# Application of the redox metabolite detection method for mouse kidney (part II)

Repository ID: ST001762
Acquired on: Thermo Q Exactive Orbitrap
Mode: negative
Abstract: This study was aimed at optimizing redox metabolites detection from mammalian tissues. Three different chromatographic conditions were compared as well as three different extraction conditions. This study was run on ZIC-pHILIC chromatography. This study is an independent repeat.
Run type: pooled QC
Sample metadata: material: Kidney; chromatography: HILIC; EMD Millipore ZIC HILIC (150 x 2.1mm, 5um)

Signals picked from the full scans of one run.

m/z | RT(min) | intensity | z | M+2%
138.020 | 5.70 | 1.5e5 | - | -
146.966 | 5.70 | 9.8e4 | - | -
208.986 | 5.72 | 8.3e4 | - | -
236.005 | 5.74 | 7.0e5 | - | -
90.971 | 5.74 | 1.0e5 | - | -
459.600 | 5.74 | 8.1e4 | - | -
367.990 | 5.77 | 1.3e5 | - | -
329.048 | 5.79 | 2.2e5 | - | -
330.069 | 5.79 | 1.4e5 | - | -
155.002 | 5.79 | 6.4e5 | - | -
142.999 | 5.79 | 5.7e5 | - | -
579.119 | 5.79 | 9.8e4 | - | -
275.003 | 5.82 | 2.8e5 | - | -
182.989 | 5.82 | 2.4e5 | - | -
165.997 | 5.82 | 1.6e5 | - | -
234.033 | 5.82 | 1.2e5 | - | -
175.013 | 5.82 | 1.1e5 | - | -
275.996 | 5.84 | 2.2e5 | - | -
144.111 | 5.84 | 1.7e5 | - | -
141.017 | 5.84 | 1.3e5 | - | -
160.098 | 5.84 | 1.1e5 | - | -
470.110 | 5.84 | 1.1e5 | - | -
135.026 | 5.84 | 1.0e5 | - | -
231.098 | 5.84 | 1.0e5 | - | -
157.051 | 5.84 | 8.8e4 | - | -
348.091 | 5.84 | 8.0e4 | - | -
308.044 | 5.84 | 8.0e4 | - | -
352.089 | 5.86 | 6.6e5 | 1 | -
155.002 | 5.87 | 5.8e5 | - | -
230.010 | 5.87 | 4.9e5 | - | -
334.078 | 5.87 | 3.8e5 | 1 | -
241.020 | 5.87 | 2.2e5 | 1 | -
470.189 | 5.87 | 2.0e5 | - | -
150.002 | 5.87 | 1.9e5 | - | -
202.108 | 5.87 | 1.7e5 | - | -
99.006 | 5.87 | 1.6e5 | - | -
158.119 | 5.87 | 1.5e5 | - | -
197.030 | 5.87 | 1.4e5 | - | -
135.037 | 5.87 | 1.3e5 | - | -
184.098 | 5.87 | 1.0e5 | - | -
351.105 | 5.87 | 9.1e4 | - | -
355.052 | 5.89 | 4.5e5 | 1 | -
321.001 | 5.89 | 1.3e5 | - | -
116.035 | 5.89 | 7.5e5 | - | -
163.025 | 5.89 | 4.0e5 | - | -
123.999 | 5.89 | 2.5e5 | - | -
135.045 | 5.89 | 1.3e5 | - | -
291.008 | 5.89 | 1.1e5 | 1 | -
172.142 | 5.89 | 8.0e4 | - | -
217.083 | 5.92 | 4.9e5 | - | -
196.073 | 5.92 | 3.5e5 | - | -
378.988 | 5.92 | 2.7e5 | 1 | 14
177.041 | 5.92 | 1.0e5 | - | -
230.114 | 5.92 | 1.0e5 | - | -
176.093 | 5.94 | 3.0e5 | - | -
129.032 | 5.94 | 1.4e5 | - | -
452.592 | 5.94 | 1.1e5 | 2 | -
331.072 | 5.94 | 1.1e5 | - | -
260.980 | 5.94 | 1.0e5 | - | -
74.025 | 5.94 | 9.4e4 | - | -
268.070 | 5.96 | 4.2e5 | - | -
347.037 | 5.96 | 1.7e5 | 1 | -
277.050 | 5.96 | 8.5e4 | - | -
396.116 | 5.97 | 7.9e5 | 1 | -
202.029 | 5.97 | 7.8e5 | - | -
155.010 | 5.97 | 6.4e5 | - | -
150.017 | 5.97 | 6.3e5 | - | -
319.078 | 5.97 | 5.5e5 | 1 | -
136.028 | 5.97 | 4.1e5 | - | -
557.137 | 5.97 | 3.4e5 | 1 | 4
418.098 | 5.97 | 2.8e5 | 1 | -
147.066 | 5.97 | 2.7e5 | - | -
417.007 | 5.97 | 2.6e5 | - | -
130.993 | 5.97 | 2.3e5 | - | -
344.035 | 5.97 | 1.7e5 | - | -
142.014 | 5.97 | 1.6e5 | - | -
139.051 | 5.97 | 1.4e5 | - | -
424.579 | 5.97 | 1.3e5 | - | -
412.056 | 5.97 | 1.3e5 | - | -
244.007 | 5.97 | 1.2e5 | - | -
322.114 | 5.97 | 1.2e5 | - | -
175.018 | 5.97 | 1.2e5 | - | -
285.145 | 5.97 | 1.1e5 | - | -
142.051 | 5.97 | 9.8e4 | - | -
223.134 | 5.97 | 9.4e4 | - | -
264.109 | 5.97 | 9.3e4 | - | -
318.932 | 5.97 | 9.0e4 | - | -
279.060 | 5.97 | 8.2e4 | - | -
261.980 | 5.97 | 8.1e4 | - | -
276.018 | 5.97 | 8.1e4 | - | -
141.092 | 5.97 | 8.0e4 | - | -
351.056 | 5.98 | 5.8e5 | - | -
137.024 | 5.99 | 4.3e5 | - | -
126.905 | 5.99 | 3.1e5 | - | -
283.068 | 5.99 | 2.6e5 | 1 | -
133.014 | 5.99 | 2.1e5 | - | -
305.029 | 5.99 | 1.9e5 | - | -
463.072 | 5.99 | 1.6e5 | - | -
215.837 | 5.99 | 1.5e5 | - | -
307.066 | 5.99 | 1.3e5 | - | -
130.931 | 5.99 | 1.2e5 | - | -
139.999 | 5.99 | 1.2e5 | - | -
385.156 | 5.99 | 1.0e5 | - | -
652.235 | 5.99 | 1.0e5 | 1 | -
185.118 | 5.99 | 9.3e4 | - | -
112.999 | 5.99 | 8.3e4 | - | -
459.100 | 5.99 | 8.0e4 | 1 | -
99.009 | 6.01 | 8.2e5 | - | -
137.104 | 6.01 | 5.6e5 | - | -
103.040 | 6.01 | 4.9e5 | - | -
262.153 | 6.01 | 1.3e5 | - | -
157.051 | 6.01 | 1.1e5 | - | -
387.821 | 6.01 | 1.1e5 | - | -
184.961 | 6.01 | 9.1e4 | - | -
113.061 | 6.01 | 8.8e4 | - | -
384.153 | 6.04 | 8.0e5 | - | -
406.135 | 6.04 | 4.7e5 | 1 | -
441.090 | 6.04 | 4.7e5 | - | -
244.094 | 6.04 | 2.9e5 | - | -
134.082 | 6.04 | 1.6e5 | - | -
173.540 | 6.04 | 1.5e5 | - | -
88.040 | 6.04 | 1.2e5 | - | -
339.057 | 6.04 | 1.2e5 | - | -
219.015 | 6.04 | 1.1e5 | - | -
674.219 | 6.04 | 1.1e5 | - | -
98.001 | 6.04 | 1.0e5 | - | -
105.019 | 6.04 | 9.5e4 | - | -
215.020 | 6.04 | 8.1e4 | - | -
395.060 | 6.06 | 1.2e5 | - | -
203.020 | 6.06 | 9.2e4 | - | -
159.066 | 6.06 | 8.0e4 | - | -
201.113 | 6.09 | 8.1e5 | 1 | -
191.039 | 6.09 | 1.7e5 | - | -
382.063 | 6.09 | 1.1e5 | - | -
273.025 | 6.09 | 1.1e5 | - | -
290.088 | 6.09 | 9.7e4 | - | -
99.009 | 6.11 | 9.6e5 | - | -
394.057 | 6.11 | 8.7e5 | - | -
122.036 | 6.11 | 1.3e5 | - | -
150.040 | 6.11 | 1.2e5 | - | -
142.033 | 6.11 | 1.0e5 | - | -
280.236 | 6.11 | 1.0e5 | - | -
389.012 | 6.13 | 2.2e5 | - | -
287.052 | 6.13 | 9.4e4 | - | -
320.162 | 6.13 | 8.4e4 | 1 | -
175.025 | 6.14 | 4.2e5 | - | -
127.004 | 6.14 | 2.8e5 | - | -
379.100 | 6.14 | 2.7e5 | 1 | -
100.053 | 6.14 | 2.7e5 | - | -
318.047 | 6.14 | 1.9e5 | 1 | -
305.063 | 6.14 | 1.8e5 | - | -
322.060 | 6.14 | 1.7e5 | - | -
495.119 | 6.14 | 1.0e5 | - | -
208.986 | 6.14 | 1.0e5 | - | -
96.970 | 6.14 | 8.8e4 | - | -
123.020 | 6.14 | 8.0e4 | - | -
364.052 | 6.16 | 4.9e5 | - | -
154.058 | 6.16 | 3.5e5 | - | -
225.064 | 6.16 | 2.2e5 | - | -
216.088 | 6.16 | 1.2e5 | - | -
96.985 | 6.16 | 8.8e4 | - | -
126.020 | 6.19 | 4.5e5 | - | -
340.071 | 6.19 | 3.8e5 | 1 | -
186.023 | 6.19 | 9.7e4 | - | -
429.152 | 6.19 | 9.7e4 | - | -
114.020 | 6.19 | 9.5e4 | - | -
147.018 | 6.19 | 8.5e4 | - | -
145.014 | 6.21 | 9.2e5 | - | -
186.017 | 6.21 | 4.8e5 | - | -
102.020 | 6.21 | 4.3e5 | - | -
194.992 | 6.21 | 2.8e5 | - | -
361.089 | 6.21 | 1.3e5 | - | -
220.028 | 6.21 | 1.1e5 | - | -
112.012 | 6.21 | 1.0e5 | - | -
365.055 | 6.21 | 8.2e4 | - | -
369.008 | 6.23 | 8.7e4 | 1 | -
254.698 | 6.24 | 7.7e5 | 3 | -
432.085 | 6.24 | 4.2e5 | 2 | -
159.030 | 6.24 | 3.4e5 | - | -
169.014 | 6.24 | 2.4e5 | - | -
239.018 | 6.24 | 2.1e5 | 2 | -
148.033 | 6.24 | 1.8e5 | - | -
173.057 | 6.24 | 1.0e5 | - | -
379.052 | 6.26 | 9.2e5 | 1 | -
317.018 | 6.26 | 5.5e5 | 1 | 7
154.998 | 6.26 | 5.1e5 | - | -
361.042 | 6.26 | 1.9e5 | - | -
384.061 | 6.26 | 1.3e5 | - | -
321.046 | 6.26 | 1.3e5 | - | -
166.023 | 6.26 | 9.8e4 | - | -
94.993 | 6.26 | 8.0e4 | - | -
340.104 | 6.28 | 3.0e5 | 1 | -
126.987 | 6.28 | 1.4e5 | - | -
122.036 | 6.28 | 1.3e5 | - | -
256.991 | 6.28 | 1.2e5 | - | -
130.999 | 6.28 | 1.2e5 | - | -
215.092 | 6.28 | 9.3e4 | - | -
159.077 | 6.28 | 8.8e4 | - | -
341.036 | 6.28 | 8.3e4 | - | -
308.078 | 6.28 | 8.1e4 | - | -
479.044 | 6.31 | 7.1e5 | 1 | 7
146.046 | 6.31 | 6.9e5 | - | -
226.996 | 6.31 | 6.8e5 | 1 | 38
188.028 | 6.31 | 5.3e5 | 1 | -
504.039 | 6.31 | 5.1e5 | 1 | 10
249.055 | 6.31 | 2.9e5 | - | -
338.073 | 6.31 | 2.6e5 | - | -
142.015 | 6.31 | 1.4e5 | - | -
135.045 | 6.31 | 9.8e4 | - | -
418.184 | 6.31 | 9.2e4 | - | -
311.062 | 6.31 | 8.8e4 | - | -
305.045 | 6.33 | 5.7e5 | 1 | 6
478.990 | 6.33 | 1.5e5 | 1 | 20
223.005 | 6.33 | 1.1e5 | - | -
213.143 | 6.33 | 1.1e5 | - | -
865.181 | 6.33 | 1.0e5 | - | -
146.028 | 6.33 | 9.9e4 | - | -
72.970 | 6.33 | 9.7e4 | - | -
117.056 | 6.33 | 9.1e4 | - | -
170.028 | 6.33 | 8.1e4 | - | -
381.031 | 6.35 | 8.3e4 | - | -
189.040 | 6.36 | 7.4e5 | - | -
384.050 | 6.36 | 2.4e5 | - | -
251.516 | 6.36 | 2.1e5 | - | -
200.020 | 6.36 | 1.2e5 | - | -
185.969 | 6.36 | 1.2e5 | - | -
359.002 | 6.38 | 3.4e5 | 1 | -
99.009 | 6.38 | 8.0e5 | - | -
353.036 | 6.38 | 2.2e5 | 1 | -
229.959 | 6.38 | 2.1e5 | - | -
137.036 | 6.38 | 1.8e5 | - | -
145.123 | 6.38 | 1.2e5 | - | -
529.071 | 6.38 | 8.4e4 | - | -
161.009 | 6.41 | 5.4e5 | - | -
154.051 | 6.43 | 2.4e5 | - | -
632.175 | 6.43 | 1.0e5 | - | -
91.022 | 6.46 | 8.7e5 | - | -
75.009 | 6.46 | 8.3e5 | - | -
421.183 | 6.46 | 2.4e5 | - | -
359.039 | 6.48 | 1.4e5 | 1 | -
136.040 | 6.48 | 6.4e5 | 1 | -
107.934 | 6.48 | 1.1e5 | - | -
376.065 | 6.48 | 8.0e4 | - | -
155.046 | 6.51 | 4.1e5 | - | -
129.014 | 6.51 | 9.0e4 | - | -
399.031 | 6.51 | 8.6e4 | - | -
207.004 | 6.53 | 4.5e5 | - | -
412.110 | 6.53 | 1.2e5 | 1 | -
246.996 | 6.53 | 1.1e5 | - | -
99.045 | 6.53 | 1.1e5 | - | -
91.040 | 6.53 | 1.0e5 | - | -
143.035 | 6.53 | 8.9e4 | - | -
230.986 | 6.53 | 8.7e4 | - | -
464.189 | 6.53 | 8.5e4 | - | -
110.985 | 6.53 | 8.1e4 | - | -
242.078 | 6.55 | 2.9e5 | - | -
124.988 | 6.56 | 5.8e5 | - | -
221.067 | 6.56 | 1.9e5 | - | -
387.018 | 6.56 | 1.1e5 | - | -
189.088 | 6.58 | 2.7e5 | - | -
199.097 | 6.58 | 2.4e5 | - | -
417.571 | 6.58 | 2.0e5 | - | -
152.981 | 6.61 | 1.4e5 | - | -
224.011 | 6.61 | 1.0e5 | - | -
131.035 | 6.61 | 9.2e4 | - | -
85.029 | 6.63 | 9.6e5 | - | -
93.035 | 6.63 | 2.4e5 | - | -
194.991 | 6.63 | 1.2e5 | - | -
222.098 | 6.63 | 1.1e5 | - | -
372.971 | 6.65 | 8.1e4 | - | -
99.009 | 6.66 | 7.1e5 | - | -
294.993 | 6.66 | 6.0e5 | - | -
213.001 | 6.66 | 3.8e5 | - | -
217.108 | 6.66 | 3.4e5 | 1 | -
405.029 | 6.66 | 2.9e5 | 1 | -
316.152 | 6.66 | 2.5e5 | 1 | -
391.033 | 6.66 | 1.9e5 | - | -
275.997 | 6.66 | 1.5e5 | - | -
140.978 | 6.66 | 1.4e5 | - | -
228.932 | 6.66 | 1.3e5 | - | -
217.016 | 6.66 | 1.2e5 | - | -
158.046 | 6.66 | 9.3e4 | - | -
318.966 | 6.66 | 9.2e4 | - | -
322.003 | 6.66 | 8.8e4 | - | -
293.997 | 6.68 | 1.6e5 | - | -
244.065 | 6.68 | 1.2e5 | - | -
150.042 | 6.68 | 1.1e5 | - | -
293.114 | 6.70 | 3.7e5 | - | -
258.985 | 6.70 | 1.4e5 | - | -
306.985 | 6.70 | 1.4e5 | - | -
259.984 | 6.70 | 1.3e5 | - | -
426.937 | 6.70 | 1.0e5 | - | -
259.977 | 6.70 | 8.8e4 | - | -
155.108 | 6.71 | 1.5e5 | - | -
151.019 | 6.71 | 1.1e5 | - | -
405.985 | 6.73 | 1.1e5 | - | -
267.098 | 6.73 | 9.2e4 | - | -
135.031 | 6.75 | 2.2e5 | - | -
252.994 | 6.75 | 1.4e5 | - | -
319.987 | 6.75 | 1.3e5 | 1 | -
180.034 | 6.75 | 1.2e5 | - | -
334.022 | 6.75 | 8.6e4 | - | -
380.156 | 6.75 | 8.1e4 | - | -
242.028 | 6.77 | 2.1e5 | - | -
343.053 | 6.78 | 3.8e5 | - | -
151.032 | 6.78 | 1.3e5 | - | -
176.020 | 6.78 | 9.7e4 | - | -
325.042 | 6.80 | 4.7e5 | 1 | 1
96.977 | 6.80 | 3.2e5 | - | -
149.045 | 6.80 | 2.2e5 | - | -
333.019 | 6.83 | 4.5e5 | - | -
146.082 | 6.83 | 1.2e5 | - | -
299.136 | 6.83 | 8.5e4 | - | -
235.008 | 6.83 | 8.3e4 | - | -
187.098 | 6.85 | 3.5e5 | - | -
152.023 | 6.85 | 3.1e5 | - | -
249.055 | 6.85 | 2.8e5 | - | -
303.060 | 6.85 | 1.8e5 | - | -
119.050 | 6.85 | 1.2e5 | - | -
289.029 | 6.85 | 9.0e4 | - | -
155.071 | 6.85 | 8.2e4 | - | -
116.959 | 6.88 | 3.4e5 | - | -
192.033 | 6.88 | 2.9e5 | - | -
173.057 | 6.88 | 2.6e5 | - | -
108.020 | 6.88 | 2.6e5 | - | -
204.913 | 6.88 | 1.4e5 | - | -
199.000 | 6.88 | 1.1e5 | - | -
127.040 | 6.88 | 9.9e4 | - | -
348.994 | 6.88 | 8.7e4 | - | -
250.153 | 6.88 | 8.4e4 | - | -
327.012 | 6.90 | 2.3e5 | - | -
102.056 | 6.90 | 1.3e5 | - | -
304.067 | 6.90 | 1.1e5 | - | -
305.029 | 6.93 | 2.1e5 | 1 | -
354.063 | 6.93 | 8.9e4 | - | -
280.942 | 6.93 | 8.2e4 | - | -
171.103 | 6.95 | 5.1e5 | - | -
174.978 | 6.98 | 4.2e5 | - | -
188.939 | 6.98 | 1.9e5 | - | -
118.041 | 6.98 | 1.3e5 | - | -
160.949 | 6.98 | 1.2e5 | - | -
233.078 | 7.00 | 3.0e5 | - | -
143.046 | 7.00 | 2.1e5 | - | -
479.044 | 7.00 | 1.8e5 | 1 | -
214.970 | 7.00 | 1.4e5 | - | -
425.105 | 7.00 | 1.1e5 | - | -
302.161 | 7.03 | 1.7e5 | 1 | -
393.083 | 7.03 | 1.5e5 | 1 | 40
105.019 | 7.05 | 8.9e5 | - | -
168.078 | 7.05 | 6.7e5 | - | -
175.072 | 7.05 | 3.2e5 | - | -
122.085 | 7.05 | 2.3e5 | - | -
255.019 | 7.05 | 1.0e5 | - | -
150.002 | 7.05 | 8.8e4 | - | -
254.034 | 7.08 | 2.2e5 | - | -
285.998 | 7.08 | 2.2e5 | - | -
140.035 | 7.08 | 1.1e5 | - | -
128.072 | 7.08 | 1.1e5 | - | -
110.061 | 7.08 | 9.9e4 | - | -
376.046 | 7.10 | 2.6e5 | - | -
142.033 | 7.10 | 4.5e5 | - | -
106.996 | 7.10 | 2.2e5 | - | -
159.030 | 7.10 | 1.6e5 | - | -
350.959 | 7.10 | 1.5e5 | - | -
344.987 | 7.10 | 1.3e5 | - | -
177.040 | 7.10 | 1.3e5 | - | -
287.993 | 7.10 | 1.3e5 | - | -
132.067 | 7.10 | 1.1e5 | - | -
206.950 | 7.10 | 9.6e4 | - | -
470.003 | 7.10 | 8.7e4 | - | -
237.040 | 7.10 | 8.5e4 | - | -
305.045 | 7.13 | 1.3e5 | - | -
138.968 | 7.13 | 1.3e5 | - | -
174.071 | 7.13 | 1.1e5 | - | -
172.025 | 7.13 | 8.3e4 | - | -
317.975 | 7.15 | 2.5e5 | - | -
490.981 | 7.15 | 1.2e5 | 1 | -
156.012 | 7.15 | 5.5e5 | - | -
468.999 | 7.15 | 4.6e5 | - | -
248.023 | 7.15 | 4.6e5 | 1 | -
242.080 | 7.15 | 3.7e5 | 1 | -
349.151 | 7.15 | 1.5e5 | - | -
308.006 | 7.15 | 1.1e5 | - | -
112.023 | 7.15 | 9.4e4 | - | -
249.171 | 7.15 | 8.3e4 | - | -
91.022 | 7.18 | 9.1e5 | - | -
204.034 | 7.18 | 6.2e5 | 1 | -
185.969 | 7.18 | 3.0e5 | - | -
231.954 | 7.18 | 2.1e5 | - | -
124.040 | 7.18 | 1.7e5 | - | -
152.035 | 7.18 | 1.6e5 | - | -
124.023 | 7.18 | 1.2e5 | - | -
214.000 | 7.18 | 1.2e5 | - | -
168.030 | 7.18 | 1.1e5 | - | -
349.967 | 7.18 | 9.9e4 | - | -
154.051 | 7.20 | 7.8e5 | - | -
122.025 | 7.20 | 1.6e5 | - | -
294.026 | 7.20 | 9.7e4 | 1 | -
806.136 | 7.23 | 2.7e5 | - | -
504.039 | 7.23 | 2.0e5 | - | -
